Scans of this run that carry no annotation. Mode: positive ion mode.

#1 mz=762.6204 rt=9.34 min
702.5969 68, 680.6203 999, 573.4872 54, 545.4550 43, 519.4401 49, 491.4103 83, 465.3949 126

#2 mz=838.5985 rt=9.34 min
821.6672 47, 778.5847 999, 595.4618 46, 543.4394 69, 419.2454 121

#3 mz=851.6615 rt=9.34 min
851.6619 762, 816.6959 59, 816.6552 102, 800.6188 84, 792.6346 55, 791.5829 82, 681.6147 85, 578.5181 124, 564.4902 58, 195.0355 999

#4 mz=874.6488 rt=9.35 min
874.6446 999, 857.7242 40, 680.6178 886, 217.0179 461, 195.0359 87

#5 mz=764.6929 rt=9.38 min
702.6025 999, 682.6248 714, 679.6148 190, 579.5323 821, 549.4786 119, 467.3981 154, 466.3989 148, 465.3874 102, 343.2579 259, 100.1133 334

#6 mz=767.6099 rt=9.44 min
767.6158 999, 685.5455 33, 678.5681 195, 620.5162 425, 619.5103 61

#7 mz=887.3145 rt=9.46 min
887.3176 999, 870.7224 79, 852.7067 40, 782.7691 46, 614.4871 31, 600.4921 33, 578.5222 37, 576.5012 71, 575.5029 54, 59.0627 81

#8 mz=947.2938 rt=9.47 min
947.2845 999, 887.5922 14, 887.4421 45, 843.5331 34, 762.5613 18, 485.3598 11, 484.3390 15, 469.3554 18, 467.3578 14, 59.0627 42

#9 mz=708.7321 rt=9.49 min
708.7303 483, 691.6154 47, 673.6256 46, 673.5906 297, 593.5089 100, 369.3515 999, 367.3401 51, 295.2442 52, 295.2274 73, 59.0636 80

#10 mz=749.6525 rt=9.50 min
650.6818 999, 634.5543 126, 632.6550 581, 565.3104 89, 401.2386 50, 282.3148 94, 165.0914 48, 147.1174 61, 59.0635 354

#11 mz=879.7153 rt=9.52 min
879.7188 960, 685.5478 999, 59.0631 41

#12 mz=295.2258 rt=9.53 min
277.2191 48, 237.0842 941, 196.0417 55, 195.0362 999, 134.9792 72, 116.9688 517

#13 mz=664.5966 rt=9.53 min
370.3538 999, 369.3502 664, 296.2303 135, 295.2287 211, 278.2220 107, 277.2157 118

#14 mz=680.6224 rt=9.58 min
680.6177 999, 663.5711 85, 663.4504 416, 607.3900 136, 551.3253 98, 495.2646 81, 369.3508 227, 295.2294 59, 277.2146 31

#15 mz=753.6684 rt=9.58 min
753.6612 999, 736.4504 14, 718.5538 21, 693.5101 14, 624.5240 19, 559.3279 25, 494.4528 35, 482.4202 23, 369.3498 40, 59.0627 77

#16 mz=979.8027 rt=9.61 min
979.8030 999, 944.8221 38, 944.7917 46, 926.7888 30, 919.5577 45, 919.5419 45, 897.7475 108, 887.7282 41, 785.5696 76, 195.0327 33

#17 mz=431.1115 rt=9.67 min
431.1104 88, 237.0831 999, 195.0362 757, 134.9779 41, 116.9683 169

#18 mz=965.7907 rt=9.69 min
965.7769 999, 822.6700 27, 795.6605 34, 771.6317 26, 487.3841 36, 445.3659 318, 429.3737 577, 428.3738 40, 427.3587 40

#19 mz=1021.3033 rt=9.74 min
1021.3002 999, 966.6625 14, 961.5593 21, 901.4424 14, 837.7981 10, 822.6921 10, 196.0383 14, 195.0371 35, 59.0666 14, 59.0604 9

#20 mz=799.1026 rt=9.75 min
799.1037 180, 605.0739 361, 587.0632 63, 411.0474 999, 217.0182 612

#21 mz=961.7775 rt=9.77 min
961.7642 999, 928.7484 25, 857.6979 27, 821.6705 45, 517.3470 110, 473.3504 23, 467.3532 38, 457.3274 116, 431.3135 81, 429.9227 25

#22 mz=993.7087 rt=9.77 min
958.7540 45, 933.6285 41, 901.7300 637, 848.6940 63, 841.7386 46, 841.7038 69, 674.5286 43, 516.4354 42, 195.0363 999, 116.9702 44

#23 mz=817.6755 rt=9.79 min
800.6805 619, 600.5059 313, 574.4881 430, 572.4733 491, 546.4584 564, 544.4400 347, 522.4601 999, 521.4550 616, 520.4419 529, 519.4365 306

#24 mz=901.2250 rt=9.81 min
901.2329 999, 841.7061 212, 828.6671 25, 613.8984 30, 612.8845 225, 611.8720 24, 597.7781 111, 596.7717 214, 595.7642 73, 575.4058 28

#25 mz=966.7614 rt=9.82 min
966.7718 999, 772.6403 61, 621.4838 70, 446.3705 79, 445.3679 97, 431.3777 28, 430.3748 584, 429.3702 643

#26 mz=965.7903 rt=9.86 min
965.7830 843, 771.6479 201, 771.6183 54, 445.3639 234, 429.3720 999

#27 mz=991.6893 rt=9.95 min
991.6891 599, 823.6757 60, 797.6625 999, 217.0147 54

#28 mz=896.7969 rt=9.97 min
879.7326 999, 625.5054 166, 601.5081 538, 600.5052 484, 599.4954 813, 598.4905 570, 597.4803 332, 596.4747 120, 575.4933 314, 574.4897 298

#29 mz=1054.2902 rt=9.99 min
1054.2932 999, 503.1242 25, 503.0957 33, 429.0894 87, 355.0702 135, 341.0162 20, 281.0501 67, 253.0877 39, 221.0851 38, 184.0739 24

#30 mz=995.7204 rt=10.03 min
978.7719 47, 978.7382 92, 935.7239 65, 875.7040 89, 650.5248 415, 649.5128 223, 648.5126 50, 195.0354 999, 116.9674 48

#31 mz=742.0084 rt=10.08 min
742.0011 999, 659.9246 122, 577.8484 324

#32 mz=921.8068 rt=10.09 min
904.7427 999, 626.5198 336, 624.5048 594, 622.4895 462, 602.5209 957, 601.5165 527, 600.5052 715, 599.5007 423, 576.5049 796, 575.5017 488

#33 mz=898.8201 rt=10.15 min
881.7464 999, 863.7344 128, 625.5070 121, 603.5237 554, 602.5208 503, 601.5099 996, 600.5054 774, 599.4959 698, 598.4894 428, 597.4853 137

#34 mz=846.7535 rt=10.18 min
846.7451 516, 829.7204 438, 811.7126 90, 603.5280 129, 601.5122 669, 575.4966 999, 573.4813 816, 549.4817 987, 547.4662 815, 263.2367 118

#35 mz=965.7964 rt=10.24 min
965.7994 999, 504.4273 38, 503.4157 37, 488.4334 237, 445.3684 138, 430.3811 163, 429.3729 360, 59.0637 56

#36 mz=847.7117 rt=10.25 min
830.7281 384, 602.5208 582, 576.5032 875, 575.5006 577, 574.4883 999, 573.4856 681, 550.4879 988, 549.4849 758, 548.4738 581, 547.4711 386

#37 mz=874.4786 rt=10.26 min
857.7459 561, 603.5242 284, 602.5206 332, 601.5084 639, 600.5045 758, 599.5021 292, 577.5066 720, 576.5031 999, 575.4974 678, 574.4899 392

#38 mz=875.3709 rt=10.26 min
858.7521 222, 857.7489 312, 603.5234 216, 602.5161 334, 601.5100 655, 600.5057 437, 578.5123 344, 577.5088 999, 576.5046 832, 575.4977 459

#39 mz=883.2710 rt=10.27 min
883.2756 999, 877.7191 563, 621.4867 65, 613.8940 78, 611.8570 63, 599.5046 84, 581.8290 55, 580.8246 154, 579.8237 229, 578.8151 200

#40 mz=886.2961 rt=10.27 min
886.2895 999, 867.8317 65, 613.8906 299, 612.5074 26, 586.4918 25, 582.8369 56, 581.8342 584, 580.8246 59, 564.5075 61, 563.5024 27

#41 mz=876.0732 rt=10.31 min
858.7520 739, 602.5130 730, 601.5104 747, 600.5062 377, 580.5270 213, 579.5236 274, 578.5145 909, 577.5101 999, 576.5049 760, 575.4965 416

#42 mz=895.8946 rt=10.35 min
878.7442 771, 827.7006 632, 598.5886 999, 596.5620 413, 593.8261 659, 592.8362 453, 580.5278 458, 579.5216 386, 550.4853 716, 549.4938 515

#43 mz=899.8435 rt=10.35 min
882.7568 999, 626.5198 505, 604.5349 551, 603.5338 346, 602.5179 954, 601.5156 743, 600.5032 909, 599.5002 677, 576.5048 422, 575.5010 263

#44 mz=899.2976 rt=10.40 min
882.7626 265, 881.7570 216, 626.5236 266, 625.5193 414, 601.5180 203, 600.5061 221, 599.5038 381, 578.5231 556, 577.5194 999, 575.5039 199

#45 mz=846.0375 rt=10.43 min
828.8419 382, 601.5388 651, 600.5042 447, 575.5078 625, 573.4839 999, 571.4709 317, 549.4931 817, 548.4807 303, 547.4745 369, 546.5448 291

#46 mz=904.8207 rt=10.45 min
904.8080 999, 887.7866 63, 607.5457 62, 606.5385 103, 605.5332 208, 604.5258 268, 603.5224 177, 602.5229 59, 601.5192 12

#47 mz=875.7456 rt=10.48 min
858.7572 519, 604.5325 323, 603.5357 169, 602.5174 999, 601.5137 766, 578.5165 811, 577.5129 734, 576.5015 938, 575.4985 777, 263.2375 109

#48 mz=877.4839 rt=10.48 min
860.7643 210, 604.5289 638, 603.5242 955, 602.5209 564, 580.5267 460, 579.5244 804, 578.5162 971, 577.5090 999, 576.5046 609, 575.4987 179

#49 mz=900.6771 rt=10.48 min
883.7685 599, 865.7612 120, 627.5321 248, 603.5282 753, 603.1237 101, 601.5134 999, 599.5010 226, 577.5164 134, 575.5021 154, 339.2898 105

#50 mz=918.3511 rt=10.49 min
918.3449 609, 915.4014 41, 615.8950 60, 615.5163 58, 614.8976 354, 613.8882 999, 612.8839 349, 611.9171 54

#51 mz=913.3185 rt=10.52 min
913.3155 999, 895.8640 25, 894.8530 49, 613.8869 65, 612.8849 141, 611.8781 234, 610.8716 326, 609.8655 393, 608.8595 340, 607.8528 36

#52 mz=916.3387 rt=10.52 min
916.3326 999, 614.8940 55, 613.8898 409, 612.8828 827, 611.8760 878, 610.8717 129

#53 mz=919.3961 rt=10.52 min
615.8982 110, 614.8923 999, 613.8888 692, 612.8855 84

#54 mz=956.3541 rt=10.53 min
956.3494 999, 938.8713 11, 762.6130 20, 674.5328 13, 615.9049 13, 614.8958 98, 613.8911 74, 578.5260 13, 100.1133 53, 59.0635 58

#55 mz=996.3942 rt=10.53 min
996.4034 999, 993.7512 23, 993.6422 12, 603.5338 30, 603.5115 11, 602.9476 9, 601.5250 42, 114.0937 13, 100.1126 68, 88.0777 57

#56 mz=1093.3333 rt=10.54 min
1093.3380 999, 1028.8661 29, 1027.8225 48, 997.7870 53, 931.7734 48, 237.0819 130, 195.0363 699, 116.9681 51

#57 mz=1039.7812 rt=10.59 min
1039.7690 999, 986.7604 46, 957.7827 87, 881.7556 262, 877.8068 29, 851.8190 24, 195.0360 504, 116.9673 31

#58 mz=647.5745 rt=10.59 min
647.5745 999, 463.4199 17, 369.3589 157, 369.3421 73, 367.3412 130, 365.3278 41, 359.2948 18, 345.2692 15, 301.3022 19, 285.2433 34

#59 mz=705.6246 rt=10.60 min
705.6266 243, 369.3550 999, 299.2747 130, 257.2381 160, 243.2186 97, 233.2223 146, 184.0719 136, 175.1477 99, 161.1334 137, 59.0630 251

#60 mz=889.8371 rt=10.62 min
872.7813 200, 871.8633 238, 616.5321 246, 604.5359 215, 602.5207 836, 601.5184 389, 592.5378 843, 591.5303 482, 590.5219 999, 589.5153 576

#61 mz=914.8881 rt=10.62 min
897.7840 481, 896.8723 196, 641.5492 121, 627.5312 295, 617.5483 737, 615.5338 999, 603.5370 160, 601.5145 597, 591.5332 245, 589.5149 133

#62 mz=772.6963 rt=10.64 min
772.6902 999, 369.3570 36, 344.1958 111, 343.1950 147, 184.0712 31, 147.1101 19, 100.1122 316, 83.0873 33

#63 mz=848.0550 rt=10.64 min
602.5142 486, 576.5049 457, 575.5023 999, 574.4924 563, 573.4927 271, 550.4869 736, 549.4902 411, 549.4686 177, 548.4796 236, 547.4788 277

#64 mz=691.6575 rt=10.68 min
370.3548 999, 369.3513 804

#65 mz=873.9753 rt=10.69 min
856.7441 415, 602.5200 296, 601.5165 194, 600.5020 646, 599.4977 206, 577.5211 155, 576.5065 999, 575.5012 654, 574.5906 377, 574.4936 313

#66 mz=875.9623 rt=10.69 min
858.7598 172, 604.5367 133, 603.5306 467, 602.5203 990, 601.5161 438, 579.5322 62, 578.5211 804, 577.5167 999, 576.5056 951, 575.4999 571

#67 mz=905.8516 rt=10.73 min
888.8007 201, 632.5573 82, 631.5539 77, 608.5615 311, 607.5545 349, 606.5436 922, 605.5394 999, 604.5307 763, 603.5229 521, 602.5215 168

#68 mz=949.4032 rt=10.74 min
949.4019 999, 907.7709 90, 645.9450 159, 644.9383 351, 643.9388 21, 613.8890 109, 612.8854 165, 611.8765 16

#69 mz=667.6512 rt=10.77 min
370.3548 999, 369.3509 820, 161.1327 51, 147.1173 45

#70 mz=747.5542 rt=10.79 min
747.5616 999, 379.2170 98, 369.3525 278, 337.2028 32, 319.1959 261, 287.2773 20, 135.1167 19

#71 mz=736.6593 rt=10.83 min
736.6613 999, 719.5952 25, 701.6111 26, 701.5743 101, 431.2870 33, 370.3562 28, 369.3516 90, 195.0373 19, 179.0007 26, 88.0766 257

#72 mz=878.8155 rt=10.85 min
878.8091 634, 875.9997 66, 861.7881 90, 607.5585 44, 605.5454 999, 579.5294 902, 577.5146 939, 551.5021 171, 265.2534 51

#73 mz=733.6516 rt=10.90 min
733.6520 999, 697.6096 75, 412.4249 87, 370.3588 27, 195.0366 30, 185.0724 58, 184.0769 150, 59.0636 370

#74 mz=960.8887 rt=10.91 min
960.8826 999, 943.8068 124, 925.7913 19, 737.6426 226, 673.5089 44, 645.5222 30, 441.3697 14, 415.3667 10, 100.1125 63

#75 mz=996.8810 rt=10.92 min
996.8780 999, 979.8710 66, 979.8392 50, 979.7924 37, 936.7985 53, 911.7926 624, 910.7571 35, 803.0763 50, 601.5089 34, 393.0303 28

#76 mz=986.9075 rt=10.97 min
986.9005 999, 969.9656 25, 926.7046 18, 838.7233 17, 792.5967 34, 675.4878 21, 369.3568 15, 319.2690 14, 184.0724 22, 100.1138 46

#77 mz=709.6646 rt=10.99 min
700.9582 53, 700.9246 53, 649.5866 114, 445.3795 170, 410.3731 55, 195.0369 47, 59.0630 999

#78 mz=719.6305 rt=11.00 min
719.6314 999, 370.3589 36, 369.3758 91, 369.3482 456, 215.1779 22, 195.0307 40, 184.0713 19, 175.1453 25, 161.1348 33

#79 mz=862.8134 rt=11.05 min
862.8036 999, 845.7961 122, 603.5378 73, 591.5669 70, 589.5542 799, 577.5179 161, 575.5013 86, 565.5524 233, 563.5349 707, 561.5182 47

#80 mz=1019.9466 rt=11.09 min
1019.9430 999, 937.8163 125, 901.7584 15, 841.7115 16, 737.6959 32, 369.3521 341

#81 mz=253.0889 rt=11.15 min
253.0896 121, 195.0366 999, 134.9786 74, 116.9688 913, 59.0634 522

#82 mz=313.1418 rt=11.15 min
296.1839 111, 295.0881 215, 283.0829 48, 278.2478 48, 269.0400 70, 226.9946 65, 205.0853 155, 149.0257 999, 105.0300 121, 91.0562 721

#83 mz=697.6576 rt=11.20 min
697.6520 999, 680.6641 60, 662.6232 63, 662.5309 76, 582.5728 67, 582.5419 444, 580.5365 149, 369.3527 90, 329.2453 85, 59.0630 589

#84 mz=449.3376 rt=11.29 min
449.3372 999, 431.2918 137, 388.9889 102, 388.9458 84, 255.0126 78, 254.0968 68, 239.0102 121, 195.0353 259, 116.9692 93, 59.0624 640

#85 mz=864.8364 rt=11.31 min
847.8110 159, 806.5617 88, 782.5660 75, 593.5848 195, 591.5661 999, 577.5183 263, 565.5488 653, 563.5397 99, 563.5042 65, 549.4946 65

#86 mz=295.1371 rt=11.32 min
295.1360 44, 237.0831 987, 195.0356 999, 134.9781 75, 116.9681 571

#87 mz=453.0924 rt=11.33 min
453.0933 287, 259.0652 999, 217.0171 276

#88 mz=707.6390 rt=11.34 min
690.5762 999, 184.0767 129, 59.0615 804

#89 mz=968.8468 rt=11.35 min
951.8672 428, 697.6464 56, 673.6404 51, 671.6266 999, 671.5729 165, 669.6146 442, 623.5690 44, 601.5283 41, 601.5020 67, 599.4916 51

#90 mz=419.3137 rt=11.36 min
419.3126 999, 359.0708 154, 332.9918 127, 314.9797 289, 237.0809 125, 195.0363 370, 149.0233 925, 85.1022 170, 71.0875 125, 57.0719 112

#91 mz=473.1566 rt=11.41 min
279.0936 149, 237.0823 999, 195.0358 889, 116.9673 171

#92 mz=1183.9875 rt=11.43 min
1183.9939 999, 445.3653 290, 429.3738 798

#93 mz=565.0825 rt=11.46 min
565.0831 96, 371.0545 999, 329.0069 120, 310.9961 48, 195.0365 231

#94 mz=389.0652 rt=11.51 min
389.0642 79, 371.0531 218, 195.0357 999, 116.9682 287

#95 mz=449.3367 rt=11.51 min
449.3304 829, 293.0056 184, 263.0118 89, 255.1138 209, 232.9829 104, 197.0387 136, 196.0392 179, 195.0379 504, 185.0381 89, 59.0624 999

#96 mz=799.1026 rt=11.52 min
799.1008 201, 605.0732 366, 587.0634 47, 411.0466 999, 217.0177 592

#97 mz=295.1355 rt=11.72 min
295.1371 44, 237.0834 997, 196.0393 42, 195.0363 999, 134.9786 61, 116.9685 560

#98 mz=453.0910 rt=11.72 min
453.0949 295, 259.0647 999, 217.0178 318

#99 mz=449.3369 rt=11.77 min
449.3415 999, 391.0794 62, 387.0854 74, 254.0913 82, 239.0007 73, 197.0392 83, 196.0373 88, 195.0368 286, 116.9691 75, 59.0633 751

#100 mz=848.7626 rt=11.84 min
848.7656 999, 831.7400 15, 603.5329 43, 577.5180 175, 575.5007 317, 551.5026 111, 549.4850 246

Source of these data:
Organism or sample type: Homo sapiens
Clinical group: treatment-resistant depression
Material: blood plasma
Method: QTOF positive mode
Treatment: electroconvulsive therapy
Time: about 3 weeks, before tenth ECT
Study: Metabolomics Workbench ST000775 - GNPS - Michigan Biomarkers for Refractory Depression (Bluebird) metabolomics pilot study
